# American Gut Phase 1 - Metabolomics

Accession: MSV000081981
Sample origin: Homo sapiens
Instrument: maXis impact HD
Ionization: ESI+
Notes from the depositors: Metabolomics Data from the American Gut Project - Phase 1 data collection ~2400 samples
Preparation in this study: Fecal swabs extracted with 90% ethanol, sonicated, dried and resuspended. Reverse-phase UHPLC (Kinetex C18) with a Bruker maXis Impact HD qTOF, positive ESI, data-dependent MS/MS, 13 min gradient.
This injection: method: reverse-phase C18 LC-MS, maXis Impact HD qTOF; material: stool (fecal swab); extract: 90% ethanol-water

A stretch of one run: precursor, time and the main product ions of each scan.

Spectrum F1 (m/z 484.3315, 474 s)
- 81.0684 | 2
- 85.1019 | 3
- 87.0450 | 2
- 89.0599 | 3
- 95.0888 | 2
- 109.0982 | 3
- 111.1173 | 2
- 115.1135 | 3
- 133.0852 | 7
- 166.0907 | 8
- 167.1498 | 2
- 173.1489 | 4
- 188.1021 | 3
- 193.1410 | 2
- 219.0592 | 2
- 229.0439 | 3
- 232.1316 | 2
- 267.2699 | 5
- 310.3091 | 2
- 311.2950 | 100
- 312.2971 | 18
- 340.2069 | 2
- 351.1776 | 2
- 360.2215 | 2
- 371.8815 | 3
- 377.2245 | 3
- 378.1755 | 2
- 383.3356 | 2
- 466.4235 | 2
- 481.2730 | 2
- 481.3409 | 4

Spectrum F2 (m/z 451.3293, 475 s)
- 81.0711 | 8
- 87.0416 | 4
- 89.0601 | 17
- 90.0648 | 5
- 97.0989 | 6
- 98.9858 | 21
- 109.1289 | 3
- 117.0954 | 5
- 123.1173 | 4
- 124.0776 | 8
- 133.0875 | 28
- 134.0896 | 5
- 152.0517 | 5
- 165.1588 | 4
- 171.1342 | 6
- 177.1099 | 20
- 183.1762 | 13
- 201.9634 | 3
- 227.2011 | 6
- 237.2450 | 3
- 239.1507 | 6
- 249.2694 | 5
- 256.2379 | 5
- 267.2759 | 6
- 283.1746 | 4
- 285.2805 | 3
- 309.1958 | 3
- 310.2029 | 3
- 311.2088 | 4
- 311.2952 | 100
- 312.2992 | 18
- 364.2421 | 3
- 394.3408 | 4
- 421.3759 | 3
- 430.4441 | 2

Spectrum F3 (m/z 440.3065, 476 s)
- 95.0847 | 14
- 98.9841 | 14
- 109.1054 | 13
- 133.0844 | 22
- 151.1522 | 24
- 155.0136 | 12
- 155.1445 | 13
- 165.0189 | 8
- 194.1143 | 9
- 199.1681 | 14
- 311.2938 | 100
- 311.8207 | 11
- 312.3107 | 33
- 313.2990 | 8
- 315.1877 | 11
- 340.3211 | 16
- 377.2188 | 11
- 390.7254 | 13
- 421.3628 | 12
- 427.1825 | 12
- 437.3156 | 14
- 438.1804 | 10
- 438.5005 | 15
- 438.5360 | 8

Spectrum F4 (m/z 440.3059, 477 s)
- 109.0994 | 25
- 111.1192 | 20
- 125.1342 | 13
- 133.0873 | 18
- 144.1028 | 12
- 166.0914 | 23
- 175.0156 | 17
- 223.1671 | 16
- 233.1522 | 22
- 239.1451 | 13
- 249.2544 | 16
- 267.2667 | 33
- 308.2939 | 16
- 310.7845 | 27
- 311.2962 | 100
- 312.3004 | 50
- 319.2158 | 11
- 343.7070 | 21
- 388.4069 | 21
- 403.3432 | 12
- 421.1511 | 17
- 423.2843 | 15
- 438.4833 | 16
- 438.5160 | 36

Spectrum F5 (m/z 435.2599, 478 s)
- 98.9851 | 100
- 107.0741 | 8
- 133.0836 | 4
- 190.0683 | 5
- 207.0184 | 5
- 214.9773 | 4
- 215.0006 | 4
- 229.0028 | 7
- 249.0948 | 7
- 254.0334 | 4
- 267.1702 | 6
- 269.2921 | 8
- 311.3000 | 5
- 330.6997 | 9
- 335.3345 | 5
- 341.0970 | 10
- 362.1008 | 7
- 417.3005 | 4
- 425.1353 | 5
- 433.3101 | 4

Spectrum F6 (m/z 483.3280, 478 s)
- 199.1658 | 9
- 202.9341 | 8
- 212.8324 | 6
- 271.1152 | 6
- 313.2746 | 8
- 425.2797 | 8
- 440.3701 | 6
- 466.4015 | 8
- 481.2578 | 6
- 483.3282 | 100

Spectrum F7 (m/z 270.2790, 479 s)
- 85.0984 | 6
- 116.1088 | 9
- 171.0808 | 6
- 236.2017 | 5
- 270.2762 | 100

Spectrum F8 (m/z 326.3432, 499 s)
- 81.0704 | 6
- 86.8729 | 9
- 98.9857 | 4
- 177.1098 | 4
- 238.8750 | 4
- 263.1458 | 4
- 284.8364 | 6
- 324.2772 | 4
- 324.3394 | 6
- 326.3445 | 100

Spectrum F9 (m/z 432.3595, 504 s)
- 98.9847 | 100
- 116.9958 | 14
- 155.1423 | 4
- 157.0133 | 4
- 164.9820 | 7
- 172.1198 | 5
- 173.0905 | 5
- 179.1011 | 9
- 189.0951 | 8
- 191.1056 | 12
- 196.9756 | 5
- 197.0042 | 7
- 209.1514 | 6
- 211.1619 | 5
- 222.1344 | 6
- 243.1736 | 4
- 281.1096 | 6
- 283.0887 | 4
- 311.3003 | 6
- 375.2874 | 4
- 402.7481 | 4
- 429.2804 | 4
- 432.3567 | 8

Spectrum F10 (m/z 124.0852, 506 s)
- 81.0689 | 4
- 124.0876 | 100

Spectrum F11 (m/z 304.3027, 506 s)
- 80.0498 | 9
- 114.0625 | 5
- 163.0759 | 4
- 304.3026 | 100

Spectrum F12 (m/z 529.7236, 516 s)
- 99.0816 | 5
- 101.0993 | 8
- 108.0847 | 9
- 109.1045 | 9
- 115.0752 | 27
- 117.0903 | 93
- 133.0855 | 7
- 142.0267 | 5
- 146.1130 | 8
- 146.1758 | 10
- 166.1251 | 8
- 175.1325 | 100
- 177.1171 | 6
- 188.0614 | 6
- 190.9049 | 10
- 204.1581 | 6
- 215.1716 | 6
- 227.2024 | 10
- 233.1820 | 30
- 234.1764 | 6
- 267.2654 | 8
- 275.1880 | 6
- 283.2631 | 33
- 291.2386 | 5
- 349.2648 | 9
- 357.2794 | 19
- 358.2806 | 9
- 367.2860 | 7
- 384.2851 | 7
- 416.3433 | 7
- 471.2979 | 5
- 483.3456 | 5
- 485.2964 | 5
- 487.3092 | 10
- 527.3906 | 5
- 527.5064 | 9

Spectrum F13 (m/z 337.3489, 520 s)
- 81.0724 | 15
- 83.0872 | 12
- 86.0598 | 14
- 87.0429 | 12
- 95.0834 | 10
- 97.0955 | 24
- 100.1147 | 10
- 142.1214 | 22
- 153.1545 | 13
- 159.1202 | 10
- 163.1468 | 10
- 190.9047 | 14
- 195.1791 | 17
- 203.8830 | 12
- 218.8489 | 10
- 226.2138 | 9
- 238.2101 | 9
- 240.2306 | 7
- 240.9146 | 7
- 247.2364 | 13
- 256.2595 | 9
- 268.2979 | 19
- 270.3101 | 9
- 292.1041 | 11
- 298.3092 | 10
- 319.3320 | 13
- 321.3120 | 13
- 322.3199 | 11
- 337.3458 | 100

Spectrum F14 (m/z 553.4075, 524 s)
- 81.0298 | 6
- 81.0718 | 6
- 95.0866 | 7
- 98.9872 | 7
- 115.0768 | 6
- 117.0923 | 31
- 157.1161 | 7
- 166.1265 | 9
- 173.1193 | 10
- 175.1293 | 31
- 177.1560 | 7
- 180.1386 | 7
- 186.1200 | 11
- 204.1516 | 7
- 206.1382 | 7
- 215.1492 | 7
- 227.1958 | 8
- 233.1715 | 16
- 234.1788 | 15
- 244.1634 | 6
- 279.1718 | 6
- 281.2453 | 7
- 291.2140 | 10
- 306.2624 | 7
- 359.2779 | 6
- 375.0208 | 6
- 384.7334 | 8
- 397.1436 | 6
- 399.2831 | 8
- 414.3253 | 9
- 477.2866 | 6
- 531.3480 | 6
- 550.4424 | 6
- 550.6376 | 9
- 551.5056 | 7
- 553.4111 | 100

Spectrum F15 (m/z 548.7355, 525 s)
- 115.0780 | 31
- 116.0808 | 7
- 117.0902 | 100
- 137.1073 | 11
- 146.1141 | 25
- 147.1142 | 6
- 157.1157 | 20
- 159.1420 | 4
- 173.1527 | 5
- 175.1348 | 51
- 177.1168 | 7
- 198.9108 | 5
- 199.1736 | 12
- 200.1725 | 5
- 204.1543 | 12
- 217.1395 | 7
- 223.1986 | 5
- 233.1557 | 9
- 233.1798 | 14
- 268.2276 | 6
- 330.8111 | 6
- 349.2052 | 5
- 349.2604 | 22
- 367.8060 | 5
- 368.2792 | 5
- 429.3367 | 8
- 465.3289 | 8
- 469.1638 | 5
- 483.3585 | 8
- 494.0084 | 10
- 529.4769 | 5
- 531.4484 | 5
- 545.3238 | 7
- 546.3959 | 6
- 546.4847 | 5
- 546.5813 | 5

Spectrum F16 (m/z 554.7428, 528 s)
- 89.0578 | 8
- 108.0870 | 8
- 115.0762 | 14
- 117.0661 | 9
- 117.0914 | 100
- 118.0921 | 18
- 135.0977 | 9
- 157.1190 | 8
- 173.1256 | 9
- 175.1342 | 81
- 176.1381 | 27
- 185.1280 | 9
- 186.1193 | 13
- 195.1502 | 8
- 195.8178 | 18
- 203.1274 | 10
- 215.1428 | 19
- 216.1466 | 8
- 227.2033 | 13
- 233.1738 | 30
- 273.1974 | 11
- 291.2197 | 35
- 314.2025 | 8
- 332.2043 | 8
- 349.2704 | 13
- 360.7491 | 8
- 371.2318 | 13
- 371.7494 | 8
- 373.0837 | 8
- 387.2069 | 9
- 431.2936 | 11
- 455.3394 | 11
- 459.2032 | 11
- 463.8146 | 9
- 505.3513 | 8
- 552.4912 | 12

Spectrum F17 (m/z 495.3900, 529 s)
- 87.0452 | 7
- 98.9847 | 100
- 99.1145 | 8
- 116.9986 | 11
- 133.0839 | 6
- 171.1345 | 8
- 183.1748 | 9
- 209.1234 | 6
- 226.8981 | 4
- 255.2350 | 9
- 256.2354 | 7
- 267.1302 | 8
- 267.1701 | 31
- 283.1762 | 4
- 286.1958 | 11
- 300.9796 | 5
- 324.2561 | 8
- 328.3173 | 7
- 435.2403 | 5
- 435.3505 | 18
- 436.3645 | 16
- 437.3685 | 5
- 454.3867 | 7
- 457.3002 | 6
- 457.3449 | 5
- 461.2394 | 10
- 478.4598 | 4
- 491.3035 | 5
- 492.4197 | 5
- 493.2307 | 8
- 493.5895 | 5

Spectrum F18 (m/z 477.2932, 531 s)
- 85.1010 | 2
- 98.9845 | 100
- 116.9930 | 4
- 117.0942 | 1
- 122.0185 | 1
- 187.1176 | 1
- 253.0410 | 1
- 266.9389 | 2
- 267.1725 | 15
- 268.1705 | 2
- 270.2591 | 1
- 309.1015 | 1
- 363.1714 | 2
- 365.1646 | 4
- 370.3902 | 1
- 421.2321 | 5
- 422.2456 | 2
- 435.3581 | 23
- 436.3669 | 9
- 437.3337 | 1
- 437.3672 | 1
- 459.2768 | 2
- 459.4099 | 1
- 474.2848 | 1
- 475.2798 | 1
- 475.3277 | 1
- 475.4041 | 1

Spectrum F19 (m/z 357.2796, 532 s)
- 105.0724 | 8
- 109.1022 | 6
- 137.0992 | 7
- 145.0958 | 6
- 147.1158 | 6
- 149.1315 | 7
- 157.0943 | 4
- 163.1471 | 7
- 175.1471 | 5
- 178.1602 | 6
- 181.1242 | 5
- 186.1464 | 6
- 191.9017 | 6
- 201.1631 | 13
- 203.1894 | 9
- 211.1617 | 4
- 216.1847 | 6
- 218.1928 | 4
- 221.1506 | 5
- 229.1796 | 5
- 235.2014 | 7
- 243.2057 | 5
- 249.1841 | 4
- 251.0229 | 4
- 254.2436 | 7
- 262.2483 | 6
- 263.2063 | 6
- 267.0974 | 5
- 272.8821 | 4
- 310.3122 | 5
- 311.2869 | 8
- 338.3531 | 12
- 339.2417 | 5
- 339.3431 | 6
- 355.2763 | 10
- 357.2828 | 100

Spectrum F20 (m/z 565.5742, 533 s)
- 81.0315 | 8
- 87.0416 | 7
- 99.0801 | 13
- 117.0910 | 33
- 124.0929 | 6
- 124.1300 | 7
- 127.0753 | 6
- 175.1336 | 21
- 186.1236 | 6
- 203.0692 | 7
- 204.1608 | 8
- 227.2086 | 6
- 233.1808 | 8
- 238.9982 | 5
- 281.2952 | 9
- 282.2115 | 6
- 282.2793 | 100
- 282.3242 | 5
- 283.2806 | 14
- 284.2909 | 14
- 285.1770 | 6
- 299.3040 | 16
- 309.2701 | 5
- 309.3267 | 19
- 310.3104 | 66
- 311.2967 | 14
- 327.3401 | 19
- 338.3363 | 6
- 345.1938 | 6
- 351.2198 | 7
- 356.3226 | 8
- 381.2901 | 5
- 552.4872 | 5
- 562.3378 | 7
- 563.3754 | 11
- 565.5723 | 78

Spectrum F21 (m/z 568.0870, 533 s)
- 88.0462 | 4
- 99.0816 | 6
- 115.0786 | 7
- 117.0907 | 53
- 146.1103 | 6
- 157.1093 | 5
- 166.1364 | 5
- 167.1239 | 5
- 173.1216 | 5
- 175.0671 | 4
- 175.1339 | 43
- 176.1366 | 6
- 204.1500 | 8
- 217.1425 | 4
- 233.1814 | 10
- 256.2682 | 5
- 281.2904 | 13
- 282.2799 | 75
- 283.2793 | 22
- 284.2680 | 7
- 291.2104 | 4
- 298.2708 | 5
- 299.3071 | 18
- 309.3281 | 15
- 310.3114 | 58
- 311.3095 | 14
- 312.3103 | 6
- 327.3350 | 19
- 349.2558 | 6
- 408.3298 | 5
- 547.5617 | 6
- 552.4987 | 8
- 563.3777 | 5
- 565.5668 | 100
- 566.4960 | 8
- 566.5762 | 37

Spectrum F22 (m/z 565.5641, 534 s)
- 101.0935 | 3
- 115.0732 | 3
- 117.0907 | 27
- 146.1099 | 3
- 157.1034 | 3
- 158.0827 | 3
- 175.1311 | 12
- 203.1625 | 2
- 204.1562 | 7
- 233.1686 | 6
- 265.2563 | 3
- 269.1770 | 3
- 281.2916 | 5
- 282.2799 | 81
- 283.2835 | 11
- 284.2913 | 7
- 299.3091 | 14
- 300.3136 | 4
- 309.3234 | 25
- 310.3134 | 67
- 311.3148 | 13
- 312.3063 | 4
- 327.3376 | 18
- 349.2562 | 3
- 408.3347 | 3
- 465.3516 | 3
- 472.0854 | 3
- 522.3064 | 3
- 554.3759 | 3
- 562.3251 | 4
- 562.4113 | 3
- 562.4941 | 5
- 563.3328 | 3
- 563.3759 | 4
- 563.3998 | 5
- 565.5704 | 100

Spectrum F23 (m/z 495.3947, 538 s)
- 80.9699 | 6
- 97.1011 | 5
- 98.9854 | 100
- 101.1225 | 8
- 104.0133 | 8
- 115.0731 | 3
- 116.9790 | 7
- 119.0899 | 5
- 138.0973 | 7
- 153.0049 | 5
- 176.1404 | 5
- 187.0392 | 6
- 189.1127 | 5
- 267.1703 | 19
- 268.1719 | 7
- 302.8276 | 4
- 308.2010 | 3
- 311.1866 | 4
- 343.2247 | 6
- 377.1878 | 6
- 433.3527 | 6
- 435.3688 | 8
- 437.3788 | 3
- 441.2138 | 4
- 457.3459 | 6
- 458.3338 | 5
- 488.3365 | 4
- 492.2439 | 3
- 492.2816 | 6
- 492.4617 | 4
- 493.2213 | 5
- 493.4860 | 5
- 493.5436 | 3

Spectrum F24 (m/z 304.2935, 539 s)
- 80.0522 | 100
- 129.0697 | 18
- 199.0857 | 24

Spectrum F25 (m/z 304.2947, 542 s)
- 80.0486 | 100
- 88.0773 | 35
- 162.9041 | 22
- 184.8919 | 24
- 251.1521 | 35

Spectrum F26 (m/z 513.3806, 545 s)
- 98.9890 | 100
- 99.0438 | 59
- 115.0750 | 46
- 154.1080 | 72
- 154.9880 | 52
- 173.0179 | 65
- 182.9801 | 76
- 229.0995 | 65
- 276.2791 | 63
- 283.1696 | 46
- 283.2587 | 61
- 291.2266 | 48
- 312.2359 | 39
- 315.2637 | 52
- 319.0051 | 41
- 346.9209 | 37
- 431.3566 | 70
- 435.3588 | 46
- 510.3604 | 37
- 510.5087 | 50

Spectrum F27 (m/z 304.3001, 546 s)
- 80.0488 | 5
- 133.8565 | 2
- 192.2160 | 3
- 229.0875 | 3
- 247.1647 | 3
- 286.0687 | 2
- 286.2115 | 3
- 304.3030 | 100

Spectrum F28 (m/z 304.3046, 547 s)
- 80.0492 | 12
- 120.9625 | 4
- 155.1075 | 3
- 167.0345 | 3
- 175.0045 | 3
- 199.1664 | 3
- 239.0712 | 4
- 263.2061 | 3
- 304.3005 | 100

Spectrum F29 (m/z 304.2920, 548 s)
- 80.0488 | 86
- 146.1029 | 100
- 163.9096 | 97

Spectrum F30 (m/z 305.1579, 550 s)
- 80.0468 | 16
- 97.1008 | 14
- 123.1133 | 9
- 151.0953 | 18
- 228.2309 | 15
- 232.1231 | 12
- 262.8284 | 9
- 288.0390 | 12
- 303.1494 | 12
- 305.1595 | 100
